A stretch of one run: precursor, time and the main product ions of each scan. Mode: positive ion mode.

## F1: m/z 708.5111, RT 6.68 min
strong (>30%): 89.0611 133.0892 144.0740 166.0946 221.1413 328.0630 538.3834 552.3542 673.4248 686.4559
medium (5-30%): 107.9727 153.1238 283.1840 314.2259 338.2198 392.1966 420.2385 440.2285 455.3625 469.3565 513.3887 564.5323 607.3961 608.3868 663.4620 664.4234 665.0173 685.4542

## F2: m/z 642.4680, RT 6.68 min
strong (>30%): 85.1040 87.0496 144.0802 169.1978 177.1239 188.1054 283.2698 311.3667 314.1624 377.2438 407.2341 425.0610 485.3614 555.0611 619.8166 622.2311 623.3924
medium (5-30%): 639.3932

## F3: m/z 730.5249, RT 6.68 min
strong (>30%): 685.4425 686.4373 687.4434
medium (5-30%): 115.0802 272.1905 688.4514
weak (<5%): 144.0725 155.0148 184.0734 239.2325 395.2448 509.3238 509.6691 664.9397 686.1636 688.6459

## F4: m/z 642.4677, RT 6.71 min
strong (>30%): 89.0687 111.1148 133.0867 135.0967 166.0959 283.2589 287.1614 289.1685 377.2188 431.2996 469.3699 502.3483 613.3109 617.2321 639.7958
medium (5-30%): 139.1572 140.0610 169.1976 222.1471 288.1829 331.1643 345.1477 457.3503 471.1033 513.4027 626.4355 638.4099 640.4247

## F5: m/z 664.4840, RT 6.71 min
strong (>30%): 439.2042 495.2647 496.2665 551.3339
medium (5-30%): 144.0818 166.0895 177.1153 188.1140 199.0931 210.1156 221.1380 259.1315 327.0819 383.1440 384.1462 413.2762 421.2417 440.2143 497.2764 545.0742 552.3380 607.3930 608.4030 609.4003 660.9442
weak (<5%): 89.0652 212.0605 550.1159

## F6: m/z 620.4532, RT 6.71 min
strong (>30%): 144.0724 240.9612 411.1596 446.3345 577.3328 578.3508 579.3446
medium (5-30%): 85.1040 117.0924 133.0964 177.1153 188.1053 242.9538 245.9236 274.0233 287.1450 329.3456 357.1400 393.1310 410.1587 421.2449 443.2962 481.5595 515.3689 537.3812 581.1304 607.7039 617.2638

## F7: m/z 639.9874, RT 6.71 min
strong (>30%): 89.0624 144.0815 166.0919 177.1153 204.1344 210.1156 221.1506 272.1903 289.1793 378.2347 455.3350 557.4360 568.8110
medium (5-30%): 114.1453 133.0891 237.1565 240.1402 243.1227 341.3450 377.2133 447.3990 509.2803 599.4354

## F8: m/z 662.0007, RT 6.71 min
strong (>30%): 439.1988 495.2650 551.3327
medium (5-30%): 73.0676 87.0495 89.0596 117.0993 144.0740 183.2068 188.1093 249.1630 270.2168 287.1450 309.1994 344.1892 363.1764 377.2312 383.1477 411.3864 440.2143 496.2811 515.3544 552.3328 607.3997 608.3896 609.3707 620.9276 642.2811

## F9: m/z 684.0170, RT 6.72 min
strong (>30%): 133.0891 144.0820 166.0944 171.0684 177.1272 188.1053 251.0439 377.2188 383.1454 439.2049 440.2062 441.3657 465.2972 495.2651 496.2732 497.2826 551.3358 552.3447 607.4079 663.4609
medium (5-30%): 258.9058 302.2003 553.3200 553.4250 598.4058 598.9048 642.9275 651.4247

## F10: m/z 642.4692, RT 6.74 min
strong (>30%): 89.0652 117.0993 124.0843 133.0854 144.0801 146.0994 157.0850 166.0945 171.0601 232.1378 283.2590 288.1938 290.1776 331.8724 377.2155 421.2451 422.2440 423.2492 441.8749 455.3272 485.3439 530.1324 531.1456 557.3912 598.4061 611.3868 612.3486 635.7877

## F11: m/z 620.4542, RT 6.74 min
strong (>30%): 89.0612 133.0891 166.0945 177.1154 240.9616 242.9631 289.1686 291.1883 297.3554 409.1510 411.1622 420.2253 499.3604 535.7390 537.3888 562.7919 577.3468 578.3437 579.3386
medium (5-30%): 144.0878 145.0765 157.0850 265.1652 288.2155 387.1758 410.1509 457.3505 541.4937

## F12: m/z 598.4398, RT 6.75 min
strong (>30%): 86.1066 89.0613 124.0955 131.0819 133.0891 144.0725 166.0945 175.1021 221.1467 289.1794 331.1761 377.2314 572.4658 596.2922 596.6236
medium (5-30%): 155.1021 243.1184 274.1711 333.2092 421.2321 461.7369 466.4608 467.6869 483.3799 525.3002 537.4223 567.3224 587.7997

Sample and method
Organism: Pseudomonas aeruginosa
Mass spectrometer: microTOF LC
Genotype: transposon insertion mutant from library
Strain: PA14
Extract: ethyl acetate/methanol
Title: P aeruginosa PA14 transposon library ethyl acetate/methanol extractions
